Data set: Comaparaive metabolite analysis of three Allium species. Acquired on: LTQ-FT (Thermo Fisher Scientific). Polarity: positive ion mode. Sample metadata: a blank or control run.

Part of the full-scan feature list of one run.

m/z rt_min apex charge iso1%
406.128 8.01 7.4e3 - -
252.217 8.04 8.5e3 - -
380.036 8.04 7.5e3 - -
333.119 8.04 7.1e3 - -
810.447 8.08 1.4e4 - -
304.248 8.08 1.3e4 - -
480.141 8.08 8.3e3 - -
610.237 8.08 8.1e3 - -
463.116 8.08 7.4e3 - -
232.980 8.11 4.0e4 - -
249.206 8.16 4.9e4 - -
227.983 8.16 3.2e4 - -
232.980 8.20 3.3e4 - -
276.003 8.20 7.2e3 - -
227.983 8.23 2.6e4 - -
292.017 8.23 1.3e4 - -
391.108 8.23 1.1e4 - -
810.846 8.23 5.9e3 - -
268.061 8.25 1.7e4 - -
207.159 8.25 9.1e3 - -
227.975 8.29 1.3e4 - -
463.136 8.29 1.1e4 - -
685.186 8.29 9.4e3 - -
199.988 8.32 1.5e4 - -
287.221 8.32 1.1e4 - -
589.259 8.35 1.1e4 - -
810.343 8.35 1.0e4 - -
195.088 8.38 2.9e4 - -
481.160 8.38 2.3e4 - -
182.985 8.38 1.6e4 - -
812.417 8.38 1.2e4 - -
554.184 8.38 8.5e3 - -
583.205 8.40 8.2e3 - -
232.980 8.43 3.6e4 - -
810.949 8.46 1.1e4 - -
628.176 8.46 7.3e3 - -
480.142 8.49 6.7e3 - -
465.126 8.52 1.4e4 - -
224.012 8.55 3.3e4 - -
227.983 8.55 3.2e4 - -
464.133 8.55 1.4e4 - -
584.204 8.55 1.2e4 - -
610.261 8.55 7.4e3 - -
667.175 8.55 7.2e3 - -
463.116 8.55 7.1e3 - -
304.891 8.58 1.3e4 - -
207.159 8.61 9.5e3 - -
434.169 8.67 1.4e4 - -
228.991 8.67 1.2e4 - -
810.432 8.70 2.5e4 - -
204.967 8.70 8.1e3 - -
465.127 8.73 2.0e4 - -
558.919 8.73 1.3e4 - -
509.187 8.73 9.5e3 - -
249.206 8.76 4.3e4 - -
537.158 8.76 7.0e3 - -
540.611 8.79 1.8e4 - -
610.294 8.79 1.5e4 - -
199.988 8.79 1.4e4 - -
232.976 8.79 5.7e3 - -
280.248 8.82 5.8e3 - -
378.029 8.82 5.3e3 - -
378.039 8.85 1.6e4 - -
480.144 8.85 6.8e3 - -
445.120 8.88 1.1e4 - -
818.411 8.88 1.1e4 - -
555.182 8.88 8.8e3 - -
272.011 8.91 1.2e4 - -
292.017 8.95 1.1e4 - -
316.093 8.95 5.5e3 - -
278.985 8.98 3.0e4 - -
332.119 8.98 2.0e4 - -
1495.660 8.98 1.2e4 - -
306.999 9.01 2.8e4 - -
376.045 9.01 8.0e3 - -
378.043 9.01 7.7e3 - -
628.222 9.01 7.0e3 - -
540.946 9.04 1.9e4 - -
610.294 9.04 1.4e4 - -
656.225 9.07 1.6e4 - -
583.205 9.07 1.2e4 - -
584.203 9.07 1.1e4 - -
818.912 9.07 1.1e4 - -
320.030 9.07 9.3e3 - -
406.144 9.07 4.8e3 - -
469.353 9.10 4.5e4 1 28
224.012 9.10 3.3e4 - -
1103.700 9.10 1.0e4 - -
1147.753 9.10 9.9e3 - -
810.844 9.13 6.7e3 - -
609.241 9.13 5.7e3 - -
380.036 9.19 7.9e3 - -
610.260 9.19 7.8e3 - -
227.983 9.22 3.2e4 - -
315.093 9.22 1.7e4 - -
232.980 9.25 3.8e4 - -
199.988 9.25 1.3e4 - -
381.035 9.25 1.3e4 - -
558.919 9.25 1.2e4 - -
236.164 9.28 2.4e4 - -
554.184 9.28 8.8e3 - -
408.135 9.28 8.5e3 - -
610.303 9.28 8.0e3 - -
232.980 9.31 3.0e4 - -
274.001 9.31 8.8e3 - -
540.946 9.34 1.7e4 - -
272.011 9.34 1.3e4 - -
324.207 9.37 1.3e4 - -
199.988 9.37 1.0e4 - -
612.166 9.40 1.2e4 - -
628.221 9.40 1.0e4 - -
481.161 9.40 9.5e3 - -
241.074 9.40 8.7e3 - -
227.975 9.43 1.7e4 - -
610.294 9.43 1.4e4 - -
266.232 9.49 4.5e4 - -
308.000 9.49 5.8e3 - -
278.985 9.52 2.1e4 - -
195.088 9.58 2.8e4 - -
275.010 9.58 1.1e4 - -
810.344 9.58 7.9e3 - -
558.584 9.61 1.0e4 - -
275.006 9.61 9.2e3 - -
224.012 9.63 2.3e4 - -
279.159 9.69 1.5e4 - -
702.213 9.69 1.2e4 - -
554.184 9.69 9.6e3 - -
537.157 9.69 8.0e3 - -
273.998 9.72 6.0e3 - -
380.022 9.75 9.8e3 - -
610.261 9.81 5.9e3 - -
320.030 9.81 5.4e3 - -
480.164 9.84 8.7e3 - -
182.985 9.87 1.8e4 - -
538.147 9.87 1.8e4 - -
245.045 9.92 8.6e3 - -
241.074 9.92 7.1e3 - -
584.203 9.92 6.7e3 - -
685.187 9.95 1.0e4 - -
537.130 9.95 4.4e3 - -
227.975 9.98 2.1e4 - -
554.185 9.98 8.6e3 - -
236.184 10.01 1.9e4 - -
324.207 10.01 1.1e4 - -
590.061 10.04 6.9e3 - -
378.028 10.04 6.8e3 - -
227.975 10.09 2.0e4 - -
625.274 10.09 6.9e3 - -
198.185 10.15 1.3e4 - -
818.912 10.15 1.1e4 - -
204.967 10.15 1.0e4 - -
232.980 10.18 3.3e4 - -
287.222 10.18 9.2e3 - -
195.088 10.21 3.1e4 - -
304.248 10.21 1.4e4 - -
315.093 10.21 1.4e4 - -
382.029 10.21 8.4e3 - -
237.959 10.21 6.3e3 - -
381.035 10.24 1.2e4 - -
539.145 10.27 1.5e4 - -
811.435 10.27 1.2e4 - -
610.302 10.27 7.1e3 - -
378.029 10.29 6.7e3 - -
812.417 10.32 1.2e4 - -
304.891 10.32 1.0e4 - -
463.138 10.32 5.8e3 - -
232.980 10.35 3.3e4 - -
249.206 10.35 2.9e4 1 21
583.205 10.35 8.4e3 - -
463.123 10.35 7.6e3 - -
469.353 10.38 3.8e4 - -
810.468 10.38 6.8e3 - -
297.014 10.41 2.4e4 - -
227.983 10.44 3.7e4 - -
182.985 10.44 1.6e4 - -
293.037 10.44 8.2e3 - -
198.185 10.47 1.2e4 - -
818.411 10.47 1.1e4 - -
268.061 10.50 2.2e4 - -
610.294 10.50 1.7e4 - -
232.980 10.53 3.5e4 - -
324.207 10.53 1.1e4 - -
224.012 10.56 3.1e4 - -
464.130 10.56 1.6e4 - -
266.232 10.59 3.9e4 - -
195.088 10.59 2.7e4 - -
315.093 10.59 1.3e4 - -
1119.688 10.59 5.1e3 - -
275.006 10.67 6.9e3 - -
249.206 10.70 3.4e4 - -
182.985 10.70 1.8e4 - -
540.612 10.70 1.8e4 - -
195.088 10.73 2.8e4 - -
584.203 10.73 1.3e4 - -
810.895 10.76 2.3e4 - -
236.165 10.76 1.4e4 - -
275.009 10.76 1.1e4 - -
538.155 10.76 8.1e3 - -
249.206 10.87 3.9e4 - -
278.985 10.87 3.4e4 - -
306.999 10.87 2.0e4 - -
266.233 10.94 4.3e4 - -
538.148 10.94 1.9e4 - -
407.138 10.96 8.1e3 - -
198.185 10.99 1.5e4 - -
292.017 11.02 7.6e3 - -
232.980 11.05 3.3e4 - -
583.205 11.05 1.1e4 - -
227.983 11.08 3.2e4 - -
272.011 11.08 1.5e4 - -
1147.753 11.08 1.3e4 - -
1103.699 11.08 1.1e4 - -
609.309 11.08 5.3e3 - -
235.183 11.11 1.5e4 - -
612.207 11.11 8.7e3 - -
382.029 11.11 8.5e3 - -
245.045 11.11 5.0e3 - -
204.967 11.13 6.6e3 - -
568.191 11.16 8.7e3 - -
610.304 11.19 6.3e3 - -
224.012 11.22 3.1e4 - -
195.088 11.28 2.8e4 - -
182.985 11.28 2.0e4 - -
227.975 11.28 1.3e4 - -
554.184 11.28 9.1e3 - -
380.033 11.31 4.1e4 - -
266.233 11.31 3.4e4 - -
207.159 11.31 9.8e3 - -
249.206 11.34 2.9e4 - -
287.221 11.34 1.0e4 - -
628.212 11.34 8.3e3 - -
378.043 11.34 5.4e3 - -
232.980 11.37 3.2e4 - -
539.146 11.37 1.4e4 - -
227.983 11.40 3.2e4 - -
306.999 11.40 2.8e4 - -
810.948 11.40 8.8e3 - -
376.045 11.40 7.5e3 - -
555.174 11.43 2.5e4 - -
481.161 11.43 9.4e3 - -
142.097 11.46 1.0e4 - -
236.184 11.49 2.0e4 - -
297.014 11.52 1.8e4 - -
272.011 11.52 1.5e4 - -
812.419 11.52 1.0e4 - -
380.023 11.52 5.5e3 - -
540.611 11.58 1.9e4 - -
195.088 11.61 2.7e4 - -
227.975 11.61 1.2e4 - -
182.985 11.64 1.7e4 - -
228.991 11.64 1.1e4 - -
250.992 11.64 6.7e3 - -
685.186 11.67 8.3e3 - -
390.112 11.67 7.4e3 - -
382.029 11.67 6.6e3 - -
297.014 11.73 1.8e4 - -
1495.665 11.73 1.0e4 - -
272.011 11.79 1.3e4 - -
1120.728 11.79 1.1e4 - -
376.032 11.79 1.0e4 - -
267.236 11.79 8.2e3 - -
610.303 11.79 7.8e3 - -
1103.702 11.79 7.5e3 - -
537.159 11.82 6.4e3 - -
538.148 11.84 2.4e4 - -
224.186 11.84 1.8e4 - -
275.006 11.84 8.8e3 - -
224.008 11.84 4.4e3 - -
224.012 11.88 3.7e4 - -
274.009 11.88 1.6e4 - -
380.036 11.88 5.5e3 - -
232.980 11.91 3.1e4 - -
268.061 11.91 2.0e4 - -
297.014 11.91 2.0e4 - -
274.004 11.94 1.5e4 - -
558.584 11.94 6.1e3 - -
325.009 11.97 8.1e3 - -
227.983 12.00 3.5e4 - -
556.172 12.00 1.7e4 - -
584.203 12.00 1.2e4 - -
287.221 12.00 1.2e4 - -
610.260 12.00 8.0e3 - -
199.988 12.03 1.4e4 - -
818.411 12.06 1.0e4 - -
537.157 12.06 8.5e3 - -
250.992 12.06 6.7e3 - -
306.999 12.09 2.6e4 - -
272.011 12.09 1.7e4 - -
279.159 12.09 1.3e4 - -
142.097 12.09 1.1e4 - -
382.029 12.09 8.6e3 - -
232.980 12.12 3.2e4 - -
275.010 12.12 1.7e4 - -
236.165 12.12 1.7e4 - -
249.206 12.15 2.6e4 - -
583.205 12.15 9.2e3 - -
1103.699 12.15 7.5e3 - -
555.182 12.15 7.2e3 - -
389.111 12.18 2.2e4 1 28
198.185 12.18 1.3e4 - -
297.014 12.21 2.0e4 - -
275.006 12.21 1.0e4 - -
142.097 12.24 1.3e4 - -
207.159 12.24 8.4e3 - -
810.948 12.24 8.2e3 - -
199.988 12.28 1.3e4 - -
426.126 12.28 7.6e3 - -
380.036 12.28 5.7e3 - -
810.345 12.28 4.8e3 - -
320.030 12.31 1.3e4 - -
276.003 12.31 9.6e3 - -
304.248 12.31 9.0e3 - -
224.012 12.34 4.3e4 - -
250.988 12.34 5.5e3 - -
182.985 12.37 1.5e4 - -
812.419 12.37 1.1e4 - -
232.980 12.40 3.0e4 - -
224.012 12.46 3.9e4 - -
249.206 12.46 2.7e4 - -
292.017 12.46 7.7e3 - -
224.185 12.49 1.9e4 - -
142.097 12.49 1.7e4 - -
376.032 12.52 9.3e3 - -
279.004 12.52 6.1e3 - -
250.991 12.56 3.2e4 - -
376.045 12.56 6.7e3 - -
195.088 12.59 2.8e4 - -
470.356 12.59 1.5e4 - -
307.002 12.59 6.3e3 - -
406.138 12.62 1.7e4 - -
810.446 12.62 8.2e3 2 136
241.074 12.65 9.3e3 - -
610.211 12.65 6.2e3 - -
227.979 12.65 6.2e3 - -
250.990 12.68 4.3e4 - -
302.020 12.68 5.8e3 - -
227.983 12.71 3.5e4 - -
583.205 12.71 1.2e4 - -
812.413 12.71 8.9e3 - -
274.011 12.71 6.4e3 - -
294.264 12.75 1.9e4 - -
275.010 12.75 1.5e4 - -
224.012 12.78 5.0e4 - -
818.411 12.81 1.2e4 - -
610.260 12.81 7.7e3 - -
537.157 12.81 7.4e3 - -
278.985 12.84 2.4e4 - -
142.097 12.87 1.8e4 - -
512.151 12.87 1.0e4 - -
236.184 12.90 2.5e4 - -
391.284 12.90 2.4e4 - -
538.154 12.90 9.8e3 - -
381.035 12.93 1.4e4 - -
353.022 12.93 9.8e3 - -
279.159 13.00 1.4e4 - -
320.030 13.00 1.4e4 - -
810.448 13.00 8.5e3 - -
482.153 13.03 1.4e4 - -
272.008 13.03 5.7e3 - -
406.138 13.06 1.8e4 - -
266.232 13.09 4.3e4 - -
195.088 13.09 2.7e4 - -
306.999 13.12 5.1e4 - -
249.206 13.12 3.3e4 - -
268.061 13.12 2.2e4 - -
612.166 13.12 1.3e4 - -
610.302 13.12 4.8e3 - -
272.011 13.15 1.7e4 - -
540.182 13.15 1.3e4 - -
223.015 13.19 9.1e3 - -
613.164 13.22 1.5e4 - -
207.159 13.22 7.8e3 - -
810.948 13.22 7.2e3 - -
227.983 13.25 3.9e4 - -
656.225 13.25 1.7e4 - -
267.236 13.25 1.1e4 - -
818.912 13.25 7.0e3 - -
195.088 13.28 2.8e4 - -
555.181 13.28 1.2e4 - -
1120.725 13.28 9.0e3 - -
628.216 13.28 8.3e3 - -
380.036 13.28 7.2e3 - -
426.126 13.28 6.8e3 - -
278.985 13.31 2.4e4 - -
481.156 13.31 1.5e4 - -
538.155 13.37 7.8e3 - -
380.022 13.37 6.9e3 - -
142.097 13.41 2.6e4 - -
512.151 13.44 1.2e4 - -
276.003 13.44 1.1e4 - -
353.022 13.44 1.1e4 - -
223.015 13.44 9.9e3 - -
195.088 13.50 2.8e4 - -
378.029 13.50 6.7e3 - -
315.093 13.53 1.5e4 - -
610.260 13.57 9.0e3 - -
241.074 13.60 1.0e4 - -
274.001 13.63 1.7e4 - -
381.035 13.63 1.4e4 - -
810.446 13.63 1.0e4 - -
